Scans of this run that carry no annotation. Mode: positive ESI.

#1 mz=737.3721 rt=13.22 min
-----
* 737.3730 Th, 999
* 617.4215 Th, 223
* 226.9523 Th, 107
* 162.9305 Th, 29
* 158.9649 Th, 81
* 90.9771 Th, 114
* 89.9163 Th, 30
* 81.9285 Th, 51
* 74.0970 Th, 228
-----

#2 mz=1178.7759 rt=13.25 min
-----
* 702.8615 Th, 13
* 634.8761 Th, 14
* 566.8872 Th, 44
* 498.9008 Th, 68
* 430.9138 Th, 288
* 362.9792 Th, 12
* 362.9263 Th, 289
* 303.3095 Th, 14
* 294.9396 Th, 50
* 226.9515 Th, 999
* 158.9641 Th, 321
* 90.9771 Th, 193
-----

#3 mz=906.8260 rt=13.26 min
-----
* 430.9131 Th, 83
* 362.9260 Th, 232
* 294.9380 Th, 54
* 226.9514 Th, 999
* 158.9641 Th, 494
* 90.9771 Th, 423
-----

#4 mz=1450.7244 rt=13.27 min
-----
* 1177.2950 Th, 15
* 770.8563 Th, 20
* 702.8624 Th, 49
* 666.5067 Th, 17
* 634.8788 Th, 64
* 566.8855 Th, 111
* 498.9015 Th, 163
* 485.6664 Th, 15
* 430.9142 Th, 336
* 362.9258 Th, 317
* 294.9384 Th, 56
* 226.9516 Th, 999
* 158.9641 Th, 275
-----

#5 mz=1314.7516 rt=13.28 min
-----
* 770.8642 Th, 11
* 702.8560 Th, 17
* 634.8731 Th, 37
* 566.8892 Th, 72
* 498.9020 Th, 132
* 430.9134 Th, 343
* 362.9258 Th, 278
* 294.9384 Th, 61
* 226.9515 Th, 999
* 218.1387 Th, 19
* 218.1135 Th, 26
* 158.9641 Th, 330
* 90.9771 Th, 185
-----

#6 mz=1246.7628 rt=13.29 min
-----
* 702.8671 Th, 16
* 634.8766 Th, 22
* 566.8861 Th, 57
* 498.9003 Th, 94
* 430.9135 Th, 299
* 430.8472 Th, 18
* 362.9260 Th, 301
* 303.3285 Th, 25
* 294.9385 Th, 64
* 226.9516 Th, 999
* 158.9642 Th, 336
* 90.9772 Th, 226
-----

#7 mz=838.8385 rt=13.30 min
-----
* 430.9134 Th, 55
* 362.9259 Th, 164
* 303.3235 Th, 12
* 294.9392 Th, 66
* 226.9515 Th, 999
* 158.9641 Th, 531
* 90.9771 Th, 505
-----

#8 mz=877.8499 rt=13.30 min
-----
* 720.2539 Th, 74
* 534.4557 Th, 56
* 514.5466 Th, 63
* 502.1250 Th, 61
* 402.6956 Th, 62
* 401.9370 Th, 164
* 381.1550 Th, 65
* 362.9260 Th, 140
* 333.9490 Th, 72
* 303.3325 Th, 271
* 266.0742 Th, 55
* 265.9628 Th, 995
* 226.9517 Th, 999
* 197.9741 Th, 233
* 158.9638 Th, 512
* 129.9876 Th, 620
* 90.9770 Th, 589
* 62.9820 Th, 90
-----

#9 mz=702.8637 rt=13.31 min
-----
* 362.9265 Th, 56
* 303.3090 Th, 12
* 294.9389 Th, 30
* 226.9717 Th, 14
* 226.9515 Th, 999
* 158.9642 Th, 628
* 90.9771 Th, 678
-----

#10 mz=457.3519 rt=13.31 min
-----
* 457.3490 Th, 999
* 455.2084 Th, 42
* 355.7994 Th, 47
* 265.9043 Th, 52
* 252.9670 Th, 56
* 184.9801 Th, 80
* 184.8892 Th, 51
* 74.0971 Th, 242
* 50.0018 Th, 46
-----

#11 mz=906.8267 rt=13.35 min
-----
* 430.9141 Th, 87
* 362.9264 Th, 212
* 294.9396 Th, 57
* 226.9516 Th, 999
* 158.9643 Th, 469
* 90.9772 Th, 438
-----

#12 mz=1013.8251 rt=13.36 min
-----
* 733.3207 Th, 56
* 719.2826 Th, 65
* 647.0630 Th, 61
* 494.8489 Th, 61
* 469.9262 Th, 124
* 430.9112 Th, 73
* 401.9367 Th, 245
* 362.9248 Th, 173
* 333.9467 Th, 61
* 265.9626 Th, 699
* 255.9942 Th, 58
* 226.9519 Th, 999
* 197.9752 Th, 162
* 191.0602 Th, 64
* 158.9640 Th, 446
* 129.9877 Th, 532
* 90.9771 Th, 354
* 87.9068 Th, 59
-----

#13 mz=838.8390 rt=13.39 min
-----
* 430.9144 Th, 55
* 362.9263 Th, 175
* 294.9390 Th, 49
* 226.9515 Th, 999
* 226.1257 Th, 11
* 158.9642 Th, 493
* 90.9771 Th, 457
-----

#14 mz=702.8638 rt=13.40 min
-----
* 362.9259 Th, 51
* 303.3293 Th, 19
* 294.9391 Th, 30
* 226.9515 Th, 999
* 158.9642 Th, 599
* 90.9771 Th, 682
-----

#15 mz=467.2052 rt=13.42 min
-----
* 467.2052 Th, 999
* 399.1784 Th, 102
* 389.9735 Th, 11
* 374.9405 Th, 10
* 355.0798 Th, 623
* 311.0901 Th, 451
* 306.1322 Th, 11
* 303.3150 Th, 22
* 273.1104 Th, 11
* 242.9547 Th, 352
* 242.9262 Th, 13
* 224.9451 Th, 26
* 198.9648 Th, 852
* 175.9533 Th, 10
* 142.9387 Th, 12
* 116.9926 Th, 13
* 62.9824 Th, 297
* 51.9104 Th, 40
-----

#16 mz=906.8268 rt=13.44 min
-----
* 467.2000 Th, 16
* 430.9139 Th, 78
* 362.9261 Th, 213
* 294.9383 Th, 63
* 226.9515 Th, 999
* 158.9642 Th, 457
* 90.9771 Th, 420
-----

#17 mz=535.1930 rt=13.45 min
-----
* 467.2049 Th, 999
* 399.1781 Th, 96
* 355.0796 Th, 373
* 311.1299 Th, 14
* 311.0896 Th, 251
* 303.3222 Th, 12
* 242.9546 Th, 224
* 224.9440 Th, 21
* 217.0286 Th, 31
* 217.0028 Th, 19
* 198.9648 Th, 472
* 142.9378 Th, 11
* 62.9824 Th, 116
* 51.9104 Th, 37
-----

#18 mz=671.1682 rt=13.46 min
-----
* 467.2049 Th, 999
* 399.1784 Th, 46
* 355.0797 Th, 276
* 311.0901 Th, 155
* 303.3329 Th, 16
* 242.9545 Th, 118
* 224.9445 Th, 11
* 198.9648 Th, 247
* 62.9823 Th, 61
* 51.9103 Th, 38
-----

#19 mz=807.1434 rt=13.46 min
-----
* 467.2050 Th, 999
* 399.1792 Th, 34
* 355.0795 Th, 208
* 311.0903 Th, 119
* 303.3323 Th, 28
* 242.9546 Th, 89
* 198.9646 Th, 159
* 62.9824 Th, 24
-----

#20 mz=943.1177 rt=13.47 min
-----
* 603.1790 Th, 35
* 507.1988 Th, 13
* 469.6597 Th, 12
* 468.2092 Th, 11
* 467.2050 Th, 999
* 399.1814 Th, 17
* 355.0797 Th, 190
* 311.0903 Th, 90
* 303.3583 Th, 11
* 303.3212 Th, 31
* 242.9547 Th, 56
* 226.9506 Th, 11
* 198.9648 Th, 113
* 90.9772 Th, 24
-----

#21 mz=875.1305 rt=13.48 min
-----
* 603.1834 Th, 12
* 467.2053 Th, 999
* 399.1808 Th, 18
* 355.0799 Th, 197
* 311.0895 Th, 81
* 242.9545 Th, 73
* 198.9653 Th, 129
* 90.9769 Th, 10
* 62.9823 Th, 26
-----

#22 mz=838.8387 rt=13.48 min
-----
* 467.2056 Th, 37
* 430.9147 Th, 62
* 362.9262 Th, 175
* 303.3327 Th, 16
* 294.9389 Th, 61
* 226.9516 Th, 999
* 158.9642 Th, 466
* 90.9772 Th, 471
-----

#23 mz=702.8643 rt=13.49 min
-----
* 467.2057 Th, 28
* 362.9269 Th, 53
* 303.3213 Th, 20
* 294.9393 Th, 32
* 226.9517 Th, 999
* 198.9645 Th, 14
* 158.9642 Th, 620
* 90.9772 Th, 745
-----

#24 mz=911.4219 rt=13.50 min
-----
* 467.2055 Th, 999
* 355.0800 Th, 276
* 311.0896 Th, 163
* 303.3361 Th, 60
* 242.9553 Th, 121
* 224.9448 Th, 16
* 198.9647 Th, 279
* 159.9799 Th, 14
* 155.8179 Th, 15
* 90.9770 Th, 15
-----

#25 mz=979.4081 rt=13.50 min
-----
* 527.6984 Th, 30
* 468.2092 Th, 36
* 467.2053 Th, 999
* 355.0786 Th, 295
* 311.0918 Th, 133
* 303.3300 Th, 56
* 242.9537 Th, 140
* 226.9507 Th, 52
* 216.8791 Th, 101
* 216.8527 Th, 112
* 198.9650 Th, 196
* 163.0696 Th, 28
* 158.9635 Th, 30
* 126.0289 Th, 32
* 90.9769 Th, 39
* 70.9073 Th, 30
-----

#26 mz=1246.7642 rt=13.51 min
-----
* 874.0739 Th, 16
* 634.8745 Th, 30
* 566.8913 Th, 75
* 498.9001 Th, 108
* 467.2012 Th, 71
* 430.9138 Th, 350
* 362.9258 Th, 310
* 303.3123 Th, 51
* 294.9393 Th, 65
* 226.9516 Th, 999
* 158.9642 Th, 397
* 90.9773 Th, 219
-----

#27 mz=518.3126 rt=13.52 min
-----
* 445.2224 Th, 56
* 333.9720 Th, 40
* 333.0971 Th, 218
* 315.0865 Th, 45
* 303.3467 Th, 74
* 303.3063 Th, 95
* 240.7319 Th, 41
* 235.1303 Th, 39
* 220.9727 Th, 999
* 202.9621 Th, 872
* 187.8809 Th, 39
* 89.0005 Th, 36
* 74.0971 Th, 392
* 72.9085 Th, 42
* 71.0864 Th, 56
* 64.0164 Th, 41
* 57.0706 Th, 86
-----

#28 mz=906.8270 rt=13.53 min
-----
* 467.2067 Th, 12
* 430.9143 Th, 81
* 362.9781 Th, 11
* 362.9262 Th, 206
* 294.9384 Th, 54
* 227.7882 Th, 11
* 226.9516 Th, 999
* 218.2445 Th, 25
* 158.9642 Th, 462
* 90.9772 Th, 426
-----

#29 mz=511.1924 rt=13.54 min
-----
* 443.2053 Th, 999
* 303.3326 Th, 167
* 216.0065 Th, 40
* 142.9388 Th, 184
-----

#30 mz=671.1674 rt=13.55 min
-----
* 502.1956 Th, 29
* 467.2050 Th, 999
* 355.0794 Th, 241
* 311.0903 Th, 131
* 303.3166 Th, 40
* 242.9539 Th, 110
* 218.2549 Th, 108
* 198.9647 Th, 234
* 101.0638 Th, 28
* 62.9825 Th, 45
-----

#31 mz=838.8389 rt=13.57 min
-----
* 430.9137 Th, 58
* 362.9262 Th, 188
* 294.9388 Th, 58
* 226.9516 Th, 999
* 158.9641 Th, 506
* 90.9772 Th, 460
-----

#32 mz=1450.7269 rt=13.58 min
-----
* 759.8055 Th, 19
* 735.9438 Th, 18
* 702.8672 Th, 32
* 634.8760 Th, 65
* 566.8879 Th, 140
* 498.9019 Th, 150
* 430.9138 Th, 352
* 362.9269 Th, 307
* 300.1764 Th, 18
* 294.9382 Th, 53
* 227.0059 Th, 18
* 226.9734 Th, 13
* 226.9516 Th, 999
* 158.9641 Th, 259
* 105.9296 Th, 20
-----

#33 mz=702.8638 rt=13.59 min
-----
* 362.9257 Th, 47
* 294.9400 Th, 25
* 226.9786 Th, 10
* 226.9516 Th, 999
* 158.9642 Th, 641
* 90.9772 Th, 713
-----

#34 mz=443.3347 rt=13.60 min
-----
* 443.3364 Th, 999
* 350.8433 Th, 24
* 142.9391 Th, 105
* 83.0538 Th, 26
-----

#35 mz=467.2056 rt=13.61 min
-----
* 467.2054 Th, 999
* 449.0087 Th, 30
* 355.0797 Th, 679
* 311.0903 Th, 420
* 303.3236 Th, 37
* 242.9549 Th, 375
* 226.0043 Th, 33
* 198.9857 Th, 52
* 198.9650 Th, 877
* 132.8448 Th, 30
* 127.9783 Th, 28
* 62.9824 Th, 334
* 59.0330 Th, 32
* 51.9131 Th, 30
* 51.9106 Th, 48
-----

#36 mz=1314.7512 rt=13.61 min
-----
* 1151.7881 Th, 13
* 702.8676 Th, 18
* 639.1710 Th, 11
* 634.8756 Th, 23
* 566.8882 Th, 73
* 559.9663 Th, 12
* 498.8994 Th, 112
* 430.9786 Th, 21
* 430.9131 Th, 334
* 408.0250 Th, 12
* 362.9260 Th, 281
* 294.9388 Th, 59
* 282.0919 Th, 11
* 226.9516 Th, 999
* 226.9145 Th, 15
* 158.9642 Th, 296
* 109.0205 Th, 13
* 90.9772 Th, 193
-----

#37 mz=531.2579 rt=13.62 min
-----
* 531.2576 Th, 999
* 528.3204 Th, 7
* 451.2993 Th, 37
* 427.3034 Th, 15
* 411.3083 Th, 115
* 407.2722 Th, 6
* 363.2493 Th, 13
* 319.2242 Th, 7
* 303.3311 Th, 16
* 239.0868 Th, 14
* 226.9512 Th, 11
* 190.9704 Th, 13
* 158.9645 Th, 26
* 142.9389 Th, 89
* 107.0086 Th, 7
* 90.9771 Th, 49
* 59.0308 Th, 10
* 59.0271 Th, 41
-----

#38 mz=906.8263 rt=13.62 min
-----
* 498.9027 Th, 10
* 430.9140 Th, 98
* 362.9263 Th, 234
* 294.9388 Th, 66
* 226.9516 Th, 999
* 158.9642 Th, 493
* 90.9772 Th, 438
-----

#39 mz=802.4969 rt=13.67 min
-----
* 649.5770 Th, 33
* 649.5449 Th, 11
* 649.4497 Th, 999
* 471.0408 Th, 16
* 303.3161 Th, 34
* 226.9514 Th, 159
* 158.9643 Th, 100
* 105.1254 Th, 14
* 90.9771 Th, 111
-----

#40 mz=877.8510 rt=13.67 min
-----
* 764.3544 Th, 64
* 401.9384 Th, 120
* 362.9265 Th, 147
* 333.9434 Th, 83
* 265.9627 Th, 999
* 226.9516 Th, 818
* 197.9755 Th, 151
* 158.9639 Th, 507
* 129.9879 Th, 645
* 120.9295 Th, 69
* 90.9771 Th, 531
* 62.9820 Th, 71
-----

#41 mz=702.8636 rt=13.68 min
-----
* 362.9263 Th, 48
* 294.9395 Th, 28
* 227.7800 Th, 11
* 226.9516 Th, 999
* 158.9642 Th, 594
* 90.9772 Th, 676
-----

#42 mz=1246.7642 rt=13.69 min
-----
* 702.8600 Th, 12
* 634.8751 Th, 25
* 566.8887 Th, 54
* 498.9022 Th, 87
* 430.9140 Th, 320
* 362.9779 Th, 12
* 362.9263 Th, 305
* 294.9394 Th, 59
* 226.9727 Th, 18
* 226.9518 Th, 999
* 224.9624 Th, 14
* 158.9643 Th, 340
* 90.9773 Th, 210
-----

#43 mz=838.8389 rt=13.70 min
-----
* 430.9135 Th, 55
* 362.9261 Th, 198
* 294.9389 Th, 61
* 226.9515 Th, 999
* 158.9641 Th, 488
* 90.9772 Th, 462
-----

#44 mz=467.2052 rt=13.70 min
-----
* 467.2050 Th, 999
* 355.0805 Th, 658
* 340.9430 Th, 68
* 311.0901 Th, 404
* 242.9553 Th, 366
* 220.2040 Th, 119
* 216.0548 Th, 57
* 198.9653 Th, 717
* 156.1229 Th, 57
* 62.9825 Th, 299
-----

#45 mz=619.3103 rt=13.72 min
-----
* 619.3124 Th, 999
* 539.3591 Th, 13
* 537.9495 Th, 10
* 499.3596 Th, 185
* 303.3389 Th, 21
* 297.6738 Th, 11
* 239.0868 Th, 24
* 195.0619 Th, 10
* 168.0551 Th, 12
* 154.8205 Th, 10
* 151.0347 Th, 11
* 142.9391 Th, 38
-----

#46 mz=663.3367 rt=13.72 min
-----
* 663.3382 Th, 999
* 543.3881 Th, 204
* 303.3477 Th, 25
* 303.3087 Th, 22
* 239.0858 Th, 15
* 165.8276 Th, 14
* 142.9391 Th, 22
* 106.0294 Th, 13
* 103.0617 Th, 11
* 90.9772 Th, 17
* 82.9294 Th, 12
-----

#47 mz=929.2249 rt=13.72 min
-----
* 929.2260 Th, 999
* 716.1005 Th, 51
* 303.3206 Th, 51
* 226.9502 Th, 106
* 176.8338 Th, 47
* 169.1888 Th, 52
* 135.1464 Th, 49
* 90.9772 Th, 83
-----

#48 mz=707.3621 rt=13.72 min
-----
* 707.3638 Th, 999
* 587.4147 Th, 273
* 383.3502 Th, 38
* 303.3493 Th, 61
* 303.3099 Th, 48
-----

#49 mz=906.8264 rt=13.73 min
-----
* 430.9140 Th, 87
* 362.9265 Th, 194
* 303.3209 Th, 11
* 294.9391 Th, 57
* 226.9515 Th, 999
* 217.0596 Th, 29
* 158.9641 Th, 480
* 90.9771 Th, 437
-----

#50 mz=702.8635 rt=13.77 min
-----
* 362.9258 Th, 53
* 294.9395 Th, 31
* 226.9516 Th, 999
* 219.0445 Th, 13
* 158.9642 Th, 613
* 90.9772 Th, 695
-----

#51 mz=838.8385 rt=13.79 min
-----
* 430.9145 Th, 60
* 362.9263 Th, 193
* 303.3298 Th, 23
* 294.9387 Th, 65
* 226.9515 Th, 999
* 158.9642 Th, 532
* 90.9771 Th, 493
-----

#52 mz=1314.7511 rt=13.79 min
-----
* 702.8674 Th, 16
* 634.8762 Th, 47
* 566.8885 Th, 74
* 498.9026 Th, 126
* 475.4504 Th, 11
* 430.9136 Th, 389
* 362.9787 Th, 15
* 362.9264 Th, 307
* 294.9403 Th, 62
* 226.9515 Th, 999
* 226.9145 Th, 16
* 219.7686 Th, 36
* 187.9342 Th, 12
* 158.9641 Th, 313
* 125.0181 Th, 12
* 121.1585 Th, 11
* 90.9772 Th, 169
-----

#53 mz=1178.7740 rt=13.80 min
-----
* 1048.6552 Th, 11
* 702.8627 Th, 11
* 634.8734 Th, 16
* 566.8873 Th, 44
* 498.9011 Th, 70
* 430.9141 Th, 310
* 362.9262 Th, 339
* 303.3184 Th, 26
* 294.9378 Th, 66
* 226.9515 Th, 999
* 158.9642 Th, 344
* 90.9771 Th, 238
-----

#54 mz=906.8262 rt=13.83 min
-----
* 430.9140 Th, 92
* 362.9259 Th, 199
* 303.3397 Th, 11
* 294.9383 Th, 50
* 226.9516 Th, 999
* 158.9642 Th, 504
* 90.9771 Th, 462
-----

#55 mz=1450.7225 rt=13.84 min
-----
* 1282.6322 Th, 18
* 842.7909 Th, 18
* 770.8504 Th, 19
* 702.8620 Th, 54
* 634.8718 Th, 65
* 566.8881 Th, 143
* 498.9014 Th, 124
* 430.9130 Th, 333
* 410.4868 Th, 17
* 383.3484 Th, 15
* 362.9265 Th, 339
* 294.9390 Th, 79
* 226.9516 Th, 999
* 223.1747 Th, 16
* 158.9643 Th, 243
-----

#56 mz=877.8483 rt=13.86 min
-----
* 623.3163 Th, 60
* 622.0547 Th, 65
* 401.9355 Th, 117
* 395.2382 Th, 65
* 362.9256 Th, 128
* 265.9622 Th, 999
* 226.9516 Th, 874
* 223.0708 Th, 96
* 220.7883 Th, 54
* 197.9747 Th, 186
* 171.0216 Th, 60
* 158.9642 Th, 501
* 129.9877 Th, 658
* 90.9771 Th, 504
* 62.9825 Th, 80
-----

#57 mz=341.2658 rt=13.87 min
-----
* 341.2665 Th, 999
* 165.0159 Th, 45
* 161.9355 Th, 51
* 64.9780 Th, 60
-----

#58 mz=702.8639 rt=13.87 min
-----
* 362.9268 Th, 41
* 294.9386 Th, 24
* 226.9515 Th, 999
* 158.9642 Th, 632
* 90.9772 Th, 697
-----

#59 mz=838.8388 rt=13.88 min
-----
* 430.9130 Th, 58
* 362.9265 Th, 174
* 303.3419 Th, 11
* 294.9386 Th, 47
* 226.9514 Th, 999
* 158.9641 Th, 504
* 90.9771 Th, 450
-----

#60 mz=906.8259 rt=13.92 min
-----
* 430.9134 Th, 78
* 362.9261 Th, 199
* 294.9390 Th, 53
* 226.9515 Th, 999
* 158.9641 Th, 474
* 90.9771 Th, 418
-----

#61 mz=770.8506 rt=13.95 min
-----
* 430.9141 Th, 19
* 362.9263 Th, 96
* 294.9388 Th, 36
* 226.9515 Th, 999
* 158.9642 Th, 539
* 90.9772 Th, 581
-----

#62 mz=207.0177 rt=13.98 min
-----
* 207.0177 Th, 14
* 184.0015 Th, 114
* 165.9910 Th, 30
* 156.9907 Th, 76
* 142.9751 Th, 31
* 138.9801 Th, 12
* 133.9747 Th, 323
* 116.9722 Th, 82
* 115.9643 Th, 999
* 102.9566 Th, 13
* 84.9462 Th, 14
-----

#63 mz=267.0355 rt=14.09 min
-----
* 267.0318 Th, 301
* 252.9826 Th, 290
* 229.0025 Th, 353
* 91.0576 Th, 734
* 73.0473 Th, 999
* 57.0705 Th, 295
-----

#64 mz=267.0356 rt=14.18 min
-----
* 267.0348 Th, 240
* 265.0199 Th, 241
* 252.9828 Th, 285
* 251.0047 Th, 67
* 250.9694 Th, 35
* 247.0114 Th, 38
* 229.0019 Th, 388
* 227.0213 Th, 111
* 225.0419 Th, 40
* 95.0858 Th, 42
* 91.0579 Th, 932
* 73.0474 Th, 999
-----

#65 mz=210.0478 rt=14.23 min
-----
* 210.0482 Th, 960
* 182.0749 Th, 999
* 178.8635 Th, 692
* 177.8507 Th, 612
* 118.0322 Th, 898
* 78.0746 Th, 635
* 72.0815 Th, 641
* 70.0396 Th, 647
* 64.9047 Th, 616
* 50.0643 Th, 684
-----

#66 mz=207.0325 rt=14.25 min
-----
* 207.0330 Th, 499
* 179.0927 Th, 630
* 161.0824 Th, 253
* 149.9684 Th, 252
* 137.0820 Th, 999
* 95.1050 Th, 273
* 91.0576 Th, 956
* 73.0473 Th, 738
-----

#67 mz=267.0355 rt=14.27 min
-----
* 267.0354 Th, 202
* 265.0199 Th, 208
* 254.9641 Th, 34
* 252.9835 Th, 224
* 251.0043 Th, 113
* 248.9893 Th, 62
* 247.0121 Th, 73
* 229.0019 Th, 413
* 227.0219 Th, 122
* 225.0408 Th, 50
* 223.0273 Th, 30
* 211.0275 Th, 58
* 176.1239 Th, 27
* 156.9832 Th, 26
* 91.0579 Th, 901
* 73.0474 Th, 999
* 61.0119 Th, 30
* 59.0323 Th, 29
-----

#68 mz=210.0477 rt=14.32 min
-----
* 210.0497 Th, 935
* 182.0750 Th, 999
* 111.0917 Th, 710
* 105.0332 Th, 864
-----

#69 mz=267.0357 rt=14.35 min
-----
* 267.0350 Th, 228
* 265.0196 Th, 204
* 252.9838 Th, 266
* 251.0047 Th, 111
* 250.9769 Th, 25
* 248.9890 Th, 60
* 240.9461 Th, 47
* 232.7754 Th, 25
* 229.0016 Th, 352
* 227.0228 Th, 133
* 225.0426 Th, 53
* 224.2784 Th, 27
* 216.8572 Th, 27
* 211.0260 Th, 57
* 173.9832 Th, 27
* 91.0579 Th, 890
* 75.0266 Th, 36
* 73.0475 Th, 999
-----

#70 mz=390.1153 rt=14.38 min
-----
* 303.3273 Th, 66
* 301.0417 Th, 83
* 285.0461 Th, 540
* 283.0305 Th, 999
* 218.9676 Th, 54
* 201.9523 Th, 55
* 160.1468 Th, 57
* 118.0977 Th, 61
-----

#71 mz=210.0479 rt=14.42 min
-----
* 210.0477 Th, 896
* 177.9864 Th, 517
* 151.0961 Th, 469
* 146.1566 Th, 535
* 105.0340 Th, 999
* 87.0449 Th, 818
-----

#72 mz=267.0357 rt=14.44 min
-----
* 267.0353 Th, 225
* 265.0194 Th, 202
* 252.9839 Th, 254
* 251.0048 Th, 78
* 250.9644 Th, 33
* 248.9895 Th, 44
* 247.0112 Th, 41
* 229.0014 Th, 365
* 227.0224 Th, 108
* 225.0427 Th, 40
* 221.7959 Th, 30
* 211.0262 Th, 53
* 192.9826 Th, 38
* 174.9757 Th, 27
* 91.0579 Th, 825
* 73.0475 Th, 999
* 64.0539 Th, 31
-----

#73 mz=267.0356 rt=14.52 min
-----
* 267.0356 Th, 234
* 265.0193 Th, 221
* 252.9832 Th, 352
* 251.0054 Th, 87
* 248.9880 Th, 55
* 247.0108 Th, 38
* 229.0015 Th, 315
* 227.0233 Th, 100
* 225.0428 Th, 70
* 211.0284 Th, 61
* 210.9919 Th, 42
* 91.0579 Th, 999
* 75.0274 Th, 37
* 73.0474 Th, 996
-----

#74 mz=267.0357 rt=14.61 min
-----
* 267.0354 Th, 186
* 265.0204 Th, 193
* 252.9833 Th, 275
* 251.0060 Th, 90
* 229.0020 Th, 333
* 227.0225 Th, 111
* 224.2767 Th, 47
* 223.0273 Th, 64
* 211.0264 Th, 42
* 209.0465 Th, 36
* 178.0066 Th, 36
* 91.0578 Th, 825
* 73.0475 Th, 999
* 69.9949 Th, 39
* 59.0318 Th, 42
-----

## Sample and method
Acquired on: Q Exactive HF
Preparation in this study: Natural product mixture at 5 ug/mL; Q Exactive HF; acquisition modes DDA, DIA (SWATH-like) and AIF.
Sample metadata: run type: standard; material: mixture of natural product standards; method: data-dependent acquisition (DDA), Q Exactive HF; dose: 5 ug/mL
Title: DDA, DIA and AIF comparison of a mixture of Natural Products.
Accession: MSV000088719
